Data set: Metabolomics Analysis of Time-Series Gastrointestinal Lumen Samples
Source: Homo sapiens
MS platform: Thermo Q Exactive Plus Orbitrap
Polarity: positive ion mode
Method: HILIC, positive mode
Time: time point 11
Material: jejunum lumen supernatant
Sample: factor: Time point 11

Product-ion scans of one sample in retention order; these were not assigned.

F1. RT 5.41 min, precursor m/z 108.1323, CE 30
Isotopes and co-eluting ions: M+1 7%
Peak ProductMz int
1 58.0655 1.5
2 60.0811 12.0
3 61.0874 7.4
4 108.1323 100.0

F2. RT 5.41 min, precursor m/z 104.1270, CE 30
Peak ProductMz int
1 58.0655 7.6
2 59.0734 2.4
3 60.0811 100.0
4 104.1278 2.6

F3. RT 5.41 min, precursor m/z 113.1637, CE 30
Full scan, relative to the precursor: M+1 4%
Peak ProductMz int
1 81.1161 100.0
2 91.9778 88.5

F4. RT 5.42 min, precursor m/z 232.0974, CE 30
Peak ProductMz int
1 58.0221 0.8
2 58.0251 0.7
3 141.0009 1.6
4 142.0044 1.8
5 158.0280 2.8
6 159.0309 3.6
7 173.0834 0.6
8 196.7991 2.6
9 215.0934 4.0
10 232.0978 100.0

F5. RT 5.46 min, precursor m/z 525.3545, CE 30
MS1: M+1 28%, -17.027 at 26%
Peak ProductMz int
1 59.0607 3.2
2 60.0811 2.2
3 86.0967 8.7
4 125.0000 4.1
5 184.0739 100.0
6 185.0774 26.4
7 186.0781 3.1
8 319.2434 4.8
9 337.2537 15.5
10 355.2643 4.9
11 454.2932 5.8
12 472.3042 4.7

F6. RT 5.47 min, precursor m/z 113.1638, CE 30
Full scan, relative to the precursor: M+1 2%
Peak ProductMz int
1 70.0654 100.0
2 96.0810 86.8

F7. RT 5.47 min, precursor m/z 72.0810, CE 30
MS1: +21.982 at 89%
Peak ProductMz int
1 55.0546 2.4
2 72.0810 100.0

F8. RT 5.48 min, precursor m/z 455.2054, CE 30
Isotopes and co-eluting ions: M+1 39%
Peak ProductMz int
1 59.0607 100.0

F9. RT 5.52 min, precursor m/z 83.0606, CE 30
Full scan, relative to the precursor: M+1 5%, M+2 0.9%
Peak ProductMz int
1 56.0498 2.0
2 83.0606 100.0

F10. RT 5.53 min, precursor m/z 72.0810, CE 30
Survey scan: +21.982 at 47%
Peak ProductMz int
1 55.0547 3.2
2 72.0810 100.0

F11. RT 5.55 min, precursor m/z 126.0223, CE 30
Peak ProductMz int
1 108.0116 46.7
2 126.0223 100.0

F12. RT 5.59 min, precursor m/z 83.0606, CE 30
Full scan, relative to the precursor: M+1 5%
Peak ProductMz int
1 56.0499 2.3
2 83.0605 100.0
